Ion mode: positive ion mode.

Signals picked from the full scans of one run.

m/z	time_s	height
378.261	636	1.0e4
464.343	636	1.0e4
461.802	636	9.8e3
391.263	636	9.6e3
490.811	636	9.5e3
473.735	636	9.3e3
345.208	636	9.0e3
599.498	636	8.3e3
370.245	636	8.1e3
475.216	636	7.4e3
497.197	636	7.1e3
417.794	636	6.6e3
526.292	636	6.3e3
364.730	636	5.7e3
691.506	636	5.4e3
271.916	637	4.3e4
230.889	637	4.3e4
627.533	637	2.4e4
100.955	637	2.0e4
381.739	637	1.7e4
343.285	637	1.6e4
242.913	637	1.6e4
377.737	637	1.5e4
450.736	637	1.5e4
143.979	637	1.3e4
406.788	637	1.2e4
472.733	637	1.1e4
347.817	637	1.1e4
387.272	637	1.1e4
625.517	637	9.1e3
370.746	637	8.8e3
456.760	637	8.3e3
423.768	637	8.0e3
294.835	637	7.8e3
674.511	637	6.4e3
395.250	637	5.6e3
98.961	637	4.6e4
407.761	637	2.4e4
577.515	637	1.9e4
549.483	637	1.3e4
